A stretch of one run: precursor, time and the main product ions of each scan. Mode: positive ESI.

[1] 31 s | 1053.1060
[132.103, 5]|[154.085, 13]|[489.091, 7]|[858.028, 7]|[922.012, 100]|[922.113, 10]|[923.007, 28]|[924.019, 23]

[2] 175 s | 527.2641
[131.082, 10]|[156.083, 10]|[187.109, 10]|[189.089, 24]|[202.109, 11]|[245.114, 38]|[245.141, 16]|[335.120, 10]|[342.163, 100]|[343.167, 20]|[357.167, 10]|[413.218, 10]|[421.744, 11]|[465.026, 11]

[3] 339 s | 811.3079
[75.933, 7]|[107.059, 7]|[158.019, 6]|[184.076, 9]|[185.072, 6]|[203.175, 7]|[216.103, 8]|[409.168, 8]|[410.165, 9]|[420.416, 7]|[425.136, 100]|[426.141, 25]|[427.131, 15]|[664.127, 6]

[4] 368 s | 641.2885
[119.085, 23]|[227.178, 19]|[230.140, 13]|[233.077, 31]|[300.114, 92]|[301.114, 18]|[302.108, 13]|[367.150, 100]|[368.153, 18]|[369.147, 14]|[434.188, 23]|[434.687, 27]|[437.189, 15]|[551.136, 14]

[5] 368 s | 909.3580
[79.904, 7]|[437.193, 100]|[438.198, 35]|[439.197, 7]|[489.125, 10]|[490.137, 11]|[491.138, 11]|[492.291, 9]|[493.131, 8]|[493.343, 11]|[495.152, 17]|[496.160, 8]|[497.148, 11]|[499.165, 41]

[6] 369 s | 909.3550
[181.019, 9]|[185.075, 8]|[359.240, 8]|[409.395, 8]|[434.111, 8]|[437.194, 100]|[437.264, 12]|[438.196, 20]|[490.133, 12]|[491.131, 11]|[492.129, 13]|[495.147, 20]|[499.171, 29]|[564.559, 9]

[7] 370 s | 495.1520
[83.057, 10]|[98.980, 12]|[105.071, 11]|[175.112, 18]|[184.074, 23]|[253.072, 14]|[296.204, 11]|[312.710, 11]|[326.339, 12]|[341.247, 11]|[429.081, 11]|[437.193, 100]|[438.194, 45]|[439.206, 15]

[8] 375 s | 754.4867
[127.064, 12]|[184.073, 34]|[302.962, 10]|[343.135, 11]|[417.003, 11]|[437.195, 100]|[438.197, 49]|[439.194, 12]|[460.054, 11]|[475.094, 10]|[482.881, 13]|[544.737, 13]|[595.075, 11]|[621.024, 11]

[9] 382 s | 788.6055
[95.085, 9]|[173.024, 9]|[175.154, 9]|[184.074, 100]|[383.995, 10]|[437.184, 11]|[437.222, 9]|[524.378, 10]|[586.277, 10]|[605.547, 22]|[607.548, 11]|[646.175, 9]|[650.123, 9]|[788.607, 13]

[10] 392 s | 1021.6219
[104.108, 21]|[436.944, 8]|[483.242, 12]|[512.186, 8]|[520.338, 100]|[521.343, 46]|[522.338, 8]|[541.800, 8]|[542.319, 52]|[542.388, 10]|[543.327, 11]|[544.380, 9]|[545.341, 12]|[603.313, 9]

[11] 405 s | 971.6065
[104.107, 23]|[184.076, 11]|[204.083, 12]|[211.034, 11]|[402.327, 12]|[454.295, 11]|[459.247, 14]|[496.340, 100]|[496.438, 14]|[497.342, 39]|[518.322, 88]|[519.328, 44]|[520.333, 19]|[597.469, 11]

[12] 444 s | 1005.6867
[104.107, 6]|[184.072, 10]|[482.329, 5]|[492.857, 4]|[524.371, 100]|[525.375, 43]|[525.462, 5]|[526.280, 5]|[526.378, 9]|[546.351, 18]|[547.354, 11]

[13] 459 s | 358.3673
[88.078, 8]|[94.062, 11]|[95.050, 11]|[98.974, 12]|[102.093, 10]|[150.028, 8]|[183.200, 10]|[184.070, 12]|[271.085, 11]|[305.159, 8]|[305.847, 9]|[334.164, 12]|[340.351, 15]|[358.367, 100]

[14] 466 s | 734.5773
[86.110, 10]|[126.053, 17]|[128.061, 10]|[129.141, 9]|[135.002, 9]|[164.070, 9]|[176.993, 9]|[184.074, 100]|[186.073, 8]|[204.123, 9]|[252.268, 8]|[346.023, 8]|[609.319, 8]|[622.159, 9]

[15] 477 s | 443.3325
[84.082, 12]|[119.045, 11]|[130.998, 9]|[131.029, 10]|[161.019, 11]|[180.961, 10]|[215.948, 9]|[227.182, 9]|[261.133, 8]|[266.003, 12]|[297.177, 10]|[301.165, 9]|[345.254, 10]|[443.334, 100]

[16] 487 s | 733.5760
[57.921, 7]|[73.007, 8]|[87.099, 7]|[98.982, 9]|[126.986, 7]|[148.012, 8]|[184.074, 100]|[185.076, 7]|[265.267, 14]|[378.270, 9]|[469.185, 7]|[549.406, 8]|[552.065, 7]|[591.560, 10]

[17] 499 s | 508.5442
[153.100, 14]|[163.094, 16]|[186.943, 15]|[205.078, 13]|[220.163, 14]|[223.102, 14]|[235.057, 15]|[256.259, 28]|[283.269, 19]|[328.076, 14]|[451.331, 20]|[452.337, 24]|[493.419, 14]|[508.546, 100]

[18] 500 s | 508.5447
[102.071, 11]|[126.060, 12]|[135.076, 11]|[152.100, 14]|[176.076, 12]|[184.074, 13]|[192.002, 11]|[199.054, 11]|[234.086, 11]|[256.259, 14]|[451.336, 39]|[452.362, 13]|[490.424, 12]|[508.547, 100]

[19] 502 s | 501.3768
[104.008, 13]|[150.099, 13]|[151.010, 12]|[162.050, 15]|[169.045, 14]|[180.074, 13]|[184.073, 15]|[231.073, 13]|[342.298, 13]|[354.269, 24]|[389.045, 16]|[416.371, 15]|[421.310, 16]|[501.377, 100]

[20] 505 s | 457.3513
[62.080, 15]|[125.033, 17]|[144.077, 24]|[146.063, 16]|[157.101, 16]|[168.078, 16]|[174.154, 25]|[175.155, 17]|[325.303, 18]|[331.208, 16]|[379.320, 18]|[383.342, 17]|[392.330, 24]|[457.352, 100]

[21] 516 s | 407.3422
[83.068, 4]|[89.056, 4]|[124.998, 5]|[161.049, 3]|[182.084, 5]|[183.086, 5]|[184.073, 15]|[184.975, 4]|[195.091, 4]|[209.146, 4]|[225.102, 3]|[242.092, 4]|[264.265, 10]|[407.342, 100]

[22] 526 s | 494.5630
[135.000, 10]|[168.059, 13]|[184.070, 13]|[227.071, 10]|[274.117, 15]|[359.063, 16]|[367.829, 11]|[384.300, 11]|[395.340, 11]|[401.804, 17]|[460.993, 12]|[478.327, 12]|[492.486, 14]|[494.564, 100]

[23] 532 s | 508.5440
[96.043, 9]|[123.083, 9]|[125.065, 10]|[194.129, 8]|[211.048, 8]|[221.141, 9]|[256.267, 12]|[266.146, 10]|[284.296, 8]|[294.316, 8]|[382.331, 8]|[487.422, 9]|[501.291, 9]|[508.545, 100]

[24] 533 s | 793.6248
[125.002, 8]|[184.074, 100]|[185.077, 21]|[186.081, 10]|[221.175, 12]|[250.177, 8]|[266.174, 8]|[352.282, 7]|[362.305, 16]|[605.549, 28]|[606.556, 23]|[651.531, 16]|[655.556, 8]|[789.603, 11]

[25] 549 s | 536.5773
[86.006, 10]|[121.101, 13]|[184.076, 12]|[264.265, 19]|[266.282, 10]|[281.893, 10]|[282.123, 14]|[284.296, 26]|[299.302, 12]|[366.367, 20]|[397.364, 22]|[506.351, 10]|[508.958, 16]|[536.576, 100]

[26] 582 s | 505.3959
[133.081, 27]|[155.100, 26]|[177.115, 27]|[195.147, 23]|[196.878, 21]|[209.080, 21]|[210.113, 25]|[235.140, 21]|[405.147, 25]|[409.363, 22]|[463.357, 39]|[469.396, 23]|[503.290, 33]|[505.396, 100]

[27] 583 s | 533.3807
[109.117, 42]|[184.065, 33]|[190.112, 32]|[239.919, 29]|[256.257, 37]|[284.293, 31]|[377.247, 29]|[383.322, 30]|[387.822, 29]|[479.715, 30]|[490.371, 30]|[492.367, 33]|[531.439, 31]|[533.380, 100]

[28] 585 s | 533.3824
[107.088, 16]|[239.131, 17]|[258.008, 15]|[268.307, 14]|[277.144, 22]|[282.244, 12]|[284.295, 25]|[336.224, 14]|[460.430, 13]|[494.531, 19]|[495.299, 100]|[531.424, 26]|[531.548, 19]|[533.380, 32]

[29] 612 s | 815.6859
[177.107, 5]|[184.073, 100]|[185.080, 9]|[207.994, 10]|[264.265, 11]|[604.602, 6]|[616.609, 5]|[617.603, 4]|[628.537, 5]|[634.613, 5]|[812.587, 4]

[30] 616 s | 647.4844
[97.100, 13]|[111.044, 16]|[149.025, 16]|[184.076, 28]|[195.075, 14]|[218.080, 15]|[264.271, 31]|[324.296, 14]|[335.223, 13]|[362.344, 16]|[372.364, 13]|[631.511, 14]|[645.459, 31]|[647.482, 100]

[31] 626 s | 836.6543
[86.098, 13]|[117.089, 13]|[146.982, 31]|[174.153, 14]|[184.072, 31]|[185.076, 16]|[204.154, 19]|[326.314, 14]|[354.291, 13]|[775.524, 15]|[776.594, 14]|[780.544, 35]|[781.550, 23]|[836.650, 100]

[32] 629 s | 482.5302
[85.098, 16]|[98.094, 16]|[148.087, 20]|[254.287, 52]|[257.289, 15]|[258.284, 15]|[280.296, 26]|[282.316, 20]|[324.271, 19]|[326.296, 26]|[336.364, 16]|[442.095, 16]|[480.550, 40]|[482.529, 100]

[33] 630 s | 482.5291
[242.288, 13]|[243.290, 9]|[254.284, 22]|[255.285, 9]|[259.288, 10]|[282.321, 10]|[326.306, 12]|[336.362, 22]|[368.355, 13]|[373.120, 14]|[464.523, 11]|[480.312, 9]|[480.547, 50]|[482.526, 100]

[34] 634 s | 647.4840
[143.084, 6]|[157.103, 6]|[184.116, 5]|[264.264, 8]|[265.076, 6]|[313.275, 6]|[333.206, 7]|[335.225, 10]|[338.283, 6]|[391.247, 8]|[391.287, 6]|[475.299, 5]|[645.474, 15]|[647.483, 100]

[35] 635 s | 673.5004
[110.070, 19]|[119.087, 27]|[120.088, 12]|[156.138, 9]|[162.962, 9]|[166.096, 11]|[224.884, 10]|[281.296, 12]|[292.354, 14]|[335.210, 24]|[585.539, 10]|[653.434, 12]|[671.570, 15]|[673.502, 100]

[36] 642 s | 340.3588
[144.139, 13]|[157.989, 11]|[163.074, 14]|[184.071, 13]|[184.921, 13]|[192.085, 14]|[200.197, 11]|[214.039, 11]|[238.097, 12]|[255.123, 26]|[282.338, 13]|[296.287, 12]|[338.340, 11]|[340.359, 100]

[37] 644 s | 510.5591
[85.030, 7]|[135.113, 6]|[194.129, 7]|[254.286, 10]|[255.291, 6]|[258.279, 10]|[334.807, 6]|[361.244, 6]|[468.053, 6]|[492.548, 9]|[493.561, 9]|[508.550, 66]|[508.579, 100]|[510.560, 65]

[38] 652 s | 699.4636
[95.085, 9]|[184.073, 100]|[184.112, 10]|[218.100, 10]|[255.166, 10]|[264.269, 16]|[265.271, 15]|[283.278, 10]|[307.183, 10]|[559.520, 9]|[580.548, 9]|[641.502, 16]|[642.518, 19]|[695.625, 10]

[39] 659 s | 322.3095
[97.052, 8]|[98.063, 9]|[110.055, 8]|[123.113, 7]|[124.092, 8]|[138.089, 7]|[139.109, 7]|[140.108, 7]|[152.102, 8]|[208.168, 9]|[272.195, 7]|[319.168, 12]|[320.294, 9]|[322.309, 100]

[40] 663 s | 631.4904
[101.069, 13]|[132.099, 13]|[252.740, 16]|[264.261, 22]|[280.286, 14]|[287.026, 14]|[375.262, 13]|[425.465, 13]|[455.333, 14]|[480.499, 13]|[616.578, 14]|[629.475, 62]|[629.579, 18]|[631.489, 100]

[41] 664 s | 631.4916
[158.967, 12]|[266.198, 8]|[271.710, 12]|[293.212, 8]|[319.224, 15]|[338.345, 8]|[463.391, 9]|[491.653, 9]|[553.257, 8]|[556.586, 10]|[561.253, 9]|[629.477, 27]|[629.633, 12]|[631.488, 100]

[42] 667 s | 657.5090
[135.116, 10]|[208.110, 14]|[260.209, 12]|[267.266, 11]|[302.222, 11]|[332.296, 10]|[372.268, 12]|[473.908, 15]|[588.536, 31]|[589.533, 10]|[590.565, 11]|[655.484, 21]|[655.562, 13]|[657.504, 100]

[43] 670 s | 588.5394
[109.057, 18]|[138.087, 22]|[147.109, 19]|[171.077, 17]|[192.005, 24]|[226.955, 21]|[237.217, 19]|[261.216, 18]|[286.046, 22]|[425.411, 21]|[495.154, 18]|[497.585, 18]|[552.480, 20]|[588.545, 100]

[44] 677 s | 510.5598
[154.162, 9]|[254.286, 21]|[255.920, 9]|[256.265, 9]|[258.275, 19]|[282.312, 13]|[283.264, 10]|[284.329, 9]|[355.332, 10]|[368.366, 9]|[469.336, 10]|[492.548, 10]|[508.578, 100]|[510.558, 86]

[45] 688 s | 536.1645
[149.045, 26]|[223.063, 30]|[262.254, 22]|[281.053, 32]|[282.054, 21]|[282.276, 50]|[299.063, 100]|[299.306, 23]|[300.064, 22]|[415.037, 43]|[503.111, 38]|[534.485, 22]|[534.556, 40]|[536.165, 34]

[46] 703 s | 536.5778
[121.099, 18]|[134.021, 18]|[135.115, 19]|[256.266, 20]|[264.263, 20]|[266.080, 18]|[272.113, 19]|[281.289, 24]|[282.278, 78]|[282.312, 20]|[283.278, 19]|[424.817, 21]|[533.549, 35]|[536.576, 100]

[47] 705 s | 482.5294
[158.962, 13]|[162.046, 12]|[189.017, 13]|[205.988, 12]|[217.968, 14]|[226.257, 17]|[240.273, 12]|[242.285, 16]|[246.085, 12]|[256.262, 12]|[258.280, 24]|[268.151, 12]|[480.547, 100]|[482.526, 37]

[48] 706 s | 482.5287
[128.140, 8]|[163.033, 9]|[176.066, 8]|[186.919, 8]|[232.113, 8]|[254.282, 29]|[255.294, 8]|[296.146, 8]|[301.901, 8]|[329.128, 7]|[464.522, 17]|[465.518, 9]|[480.545, 100]|[482.530, 46]

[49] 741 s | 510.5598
[103.077, 9]|[136.966, 8]|[244.162, 8]|[252.873, 9]|[254.280, 12]|[256.298, 11]|[271.274, 13]|[282.274, 12]|[282.313, 14]|[440.237, 9]|[454.489, 9]|[492.550, 17]|[508.580, 100]|[510.559, 59]

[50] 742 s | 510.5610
[88.073, 8]|[124.934, 9]|[162.044, 8]|[179.067, 8]|[254.246, 14]|[254.285, 9]|[282.274, 16]|[282.314, 24]|[330.783, 8]|[380.421, 9]|[492.552, 10]|[507.856, 8]|[508.580, 100]|[510.564, 70]

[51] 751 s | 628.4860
[118.971, 6]|[195.966, 6]|[209.108, 7]|[264.261, 7]|[270.976, 6]|[312.846, 7]|[313.267, 7]|[337.277, 7]|[412.315, 6]|[558.772, 7]|[560.501, 100]|[560.589, 7]|[561.502, 45]|[562.501, 22]

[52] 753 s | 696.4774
[152.081, 6]|[161.908, 6]|[165.109, 6]|[166.098, 6]|[215.160, 6]|[293.198, 7]|[377.314, 6]|[396.990, 6]|[490.931, 6]|[560.502, 100]|[561.506, 49]|[562.506, 20]|[694.627, 20]|[694.837, 6]

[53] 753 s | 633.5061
[47.020, 15]|[109.099, 15]|[155.138, 13]|[264.262, 13]|[303.170, 14]|[320.267, 17]|[362.920, 14]|[546.531, 15]|[561.500, 17]|[562.523, 23]|[563.511, 22]|[576.324, 14]|[630.596, 20]|[633.503, 100]

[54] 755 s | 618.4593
[80.946, 13]|[100.074, 12]|[134.094, 14]|[144.075, 12]|[283.310, 17]|[302.018, 13]|[340.355, 14]|[534.363, 13]|[560.501, 100]|[561.500, 38]|[562.336, 14]|[599.599, 13]|[616.125, 13]|[616.584, 25]

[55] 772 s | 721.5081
[59.956, 14]|[110.100, 14]|[117.089, 16]|[184.073, 44]|[264.276, 14]|[531.332, 14]|[542.493, 39]|[562.584, 13]|[577.514, 22]|[605.557, 24]|[661.545, 13]|[666.491, 16]|[685.435, 100]|[719.590, 15]

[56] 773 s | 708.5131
[176.074, 13]|[186.075, 12]|[372.158, 13]|[495.268, 59]|[496.273, 20]|[497.277, 15]|[551.331, 100]|[552.333, 39]|[569.706, 13]|[607.389, 78]|[608.392, 45]|[609.403, 20]|[663.454, 59]|[665.460, 16]

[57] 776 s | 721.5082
[184.075, 8]|[189.121, 6]|[311.011, 6]|[326.789, 5]|[337.268, 5]|[343.337, 5]|[551.327, 21]|[577.515, 7]|[607.392, 10]|[663.454, 13]|[664.486, 6]|[665.459, 7]|[685.435, 100]|[703.453, 6]

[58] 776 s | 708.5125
[184.071, 11]|[276.030, 7]|[439.203, 17]|[440.208, 10]|[495.266, 56]|[496.267, 22]|[551.330, 100]|[552.333, 36]|[553.344, 12]|[607.391, 83]|[608.395, 52]|[609.398, 9]|[663.458, 62]|[664.455, 41]

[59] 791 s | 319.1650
[67.958, 12]|[107.061, 11]|[149.105, 11]|[200.085, 10]|[211.094, 11]|[213.112, 32]|[221.096, 10]|[236.103, 16]|[237.113, 25]|[238.106, 18]|[250.131, 11]|[261.111, 11]|[278.135, 36]|[319.166, 100]

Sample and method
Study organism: Homo sapiens
Mass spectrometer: maXis
Preparation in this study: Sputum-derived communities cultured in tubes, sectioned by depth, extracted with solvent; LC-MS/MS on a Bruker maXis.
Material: sputum culture section
Study: 3D WinCF Tubes
Tags: cystic fibrosis
